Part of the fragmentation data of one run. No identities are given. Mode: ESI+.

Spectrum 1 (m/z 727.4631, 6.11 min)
727.458|100, 641.354|10, 287.143|8, 346.025|6, 575.723|6, 212.918|6, 259.113|6, 102.067|6, 419.225|6, 642.349|6

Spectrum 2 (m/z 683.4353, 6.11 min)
683.429|100, 251.113|15, 623.085|12, 161.020|11, 434.777|9, 453.242|9, 535.352|9, 612.340|8, 548.660|8, 599.743|8

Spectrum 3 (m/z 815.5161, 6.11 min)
815.509|100, 752.441|50, 158.961|42, 327.930|38, 215.073|37, 467.876|35, 538.396|35, 271.912|33, 430.818|33, 458.891|32

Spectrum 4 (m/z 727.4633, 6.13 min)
727.455|100, 199.096|8, 641.360|5, 419.197|4, 125.000|4, 287.145|3, 303.135|3, 229.053|3, 462.776|3, 171.059|3

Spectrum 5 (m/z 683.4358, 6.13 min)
683.432|100, 597.324|12, 199.087|8, 111.041|4, 558.330|4, 582.881|4, 218.075|4, 680.487|4, 229.095|3, 452.836|3

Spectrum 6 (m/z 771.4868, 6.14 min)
771.482|100, 219.179|24, 142.060|17, 456.205|15, 583.102|15, 645.613|15, 156.947|14, 214.105|14, 245.864|14, 244.120|13

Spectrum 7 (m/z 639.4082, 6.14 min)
639.409|100, 553.295|17, 140.084|13, 391.181|10, 375.199|9, 605.440|8, 291.893|8, 376.207|8, 436.909|7, 199.094|7

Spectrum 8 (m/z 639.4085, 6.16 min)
639.405|100, 361.188|16, 301.133|10, 362.205|8, 303.143|8, 287.139|8, 243.113|7, 302.139|7, 553.299|6, 297.066|6

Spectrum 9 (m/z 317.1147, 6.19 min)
251.080|100, 165.994|57, 93.087|50, 147.124|50, 154.018|50, 132.081|50, 156.006|48, 235.065|45, 113.025|43, 117.072|43

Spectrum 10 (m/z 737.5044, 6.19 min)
737.502|100, 558.034|14, 226.948|14, 461.189|13, 514.784|13, 456.469|13, 363.198|12, 251.110|12, 322.671|12, 394.368|12

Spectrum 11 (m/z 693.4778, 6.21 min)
693.470|100, 301.150|21, 419.180|19, 411.285|10, 168.795|10, 102.092|10, 589.260|10, 236.970|10, 391.184|10, 162.981|9

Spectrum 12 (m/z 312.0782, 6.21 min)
250.085|100, 204.082|16, 251.089|13, 222.090|12, 128.047|10, 206.095|9, 205.078|6, 135.085|5, 144.042|5, 223.090|4

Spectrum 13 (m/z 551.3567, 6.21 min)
551.353|100, 111.041|12, 465.242|10, 301.138|10, 215.090|8, 171.058|7, 172.067|5, 202.874|5, 375.805|5, 199.091|5

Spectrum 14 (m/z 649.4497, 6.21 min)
649.444|100, 208.848|4, 429.093|4, 507.426|4, 336.229|4, 261.038|4, 366.133|4, 170.855|4, 373.235|4, 588.415|4

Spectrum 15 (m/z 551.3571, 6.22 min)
551.352|100, 465.247|10, 127.033|8, 287.147|7, 171.061|6, 142.061|5, 111.037|5, 186.079|5, 303.129|5, 199.092|4

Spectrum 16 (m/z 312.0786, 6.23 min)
250.084|100, 204.082|23, 222.090|20, 251.089|18, 207.100|16, 206.095|15, 136.070|13, 128.045|13, 192.921|12, 223.886|12

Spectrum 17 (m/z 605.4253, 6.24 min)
605.419|100, 437.222|6, 503.743|5, 269.149|5, 239.083|5, 319.170|4, 475.706|4, 322.042|4, 243.051|4, 543.377|4

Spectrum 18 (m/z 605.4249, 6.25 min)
605.422|100, 422.989|3, 266.124|3, 413.148|3, 559.290|3, 603.408|3, 208.903|3, 342.109|3, 419.194|2, 565.308|2

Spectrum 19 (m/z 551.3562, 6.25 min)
551.350|100, 111.042|17, 465.242|15, 287.140|12, 392.185|8, 230.897|8, 367.154|8, 493.249|8, 186.093|8, 331.179|8

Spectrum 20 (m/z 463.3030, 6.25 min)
463.301|100, 108.938|12, 253.076|12, 127.036|11, 378.186|11, 256.144|11, 430.778|10, 171.061|10, 377.191|10, 230.254|9

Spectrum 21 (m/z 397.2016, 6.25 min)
135.080|100, 172.088|68, 120.094|58, 193.054|58, 334.880|58, 215.985|56, 107.089|52, 183.089|52, 285.139|52, 119.083|51

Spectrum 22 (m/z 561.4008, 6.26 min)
561.395|100, 155.100|6, 455.169|6, 478.267|6, 270.120|6, 290.179|5, 278.845|5, 146.931|5, 45.022|4, 189.084|4

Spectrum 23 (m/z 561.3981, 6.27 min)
561.394|100, 497.251|5, 239.903|5, 497.491|5, 393.211|4, 270.909|4, 324.802|4, 443.411|4, 505.304|4, 536.329|4

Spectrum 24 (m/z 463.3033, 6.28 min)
463.302|100, 215.082|10, 337.158|10, 377.193|7, 128.939|7, 331.226|7, 315.196|6, 136.919|6, 378.191|6, 156.076|5

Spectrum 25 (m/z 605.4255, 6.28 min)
315.191|100, 605.417|80, 262.042|22, 112.060|21, 301.230|19, 328.883|17, 292.213|17, 335.295|17, 301.144|17, 339.944|17

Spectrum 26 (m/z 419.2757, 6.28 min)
419.272|100, 293.133|34, 226.997|16, 279.227|16, 289.836|15, 337.859|15, 219.179|14, 155.103|13, 119.088|12, 276.993|12

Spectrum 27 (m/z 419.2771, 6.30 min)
419.275|100, 402.713|22, 127.034|21, 293.128|21, 342.742|21, 167.989|19, 174.088|17, 233.101|17, 380.011|17, 110.105|16

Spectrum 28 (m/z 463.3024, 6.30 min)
463.301|100, 152.096|20, 244.129|16, 215.006|14, 191.139|13, 317.852|13, 197.076|13, 303.185|13, 98.032|13, 447.225|13

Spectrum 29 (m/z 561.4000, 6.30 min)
433.815|100, 201.211|96, 527.077|94, 361.161|90, 213.814|88, 519.383|88, 270.045|82, 289.152|82, 315.196|82, 546.453|82

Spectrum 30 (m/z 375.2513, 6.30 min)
375.251|100, 176.955|48, 129.009|46, 213.093|44, 217.142|42, 351.990|42, 102.090|37, 249.187|36, 314.342|34, 326.163|34

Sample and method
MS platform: maXis
Dose: 10 µM
Extract: methanol
Run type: standard
Title: NIH Pharmacologically Active Library
Accession: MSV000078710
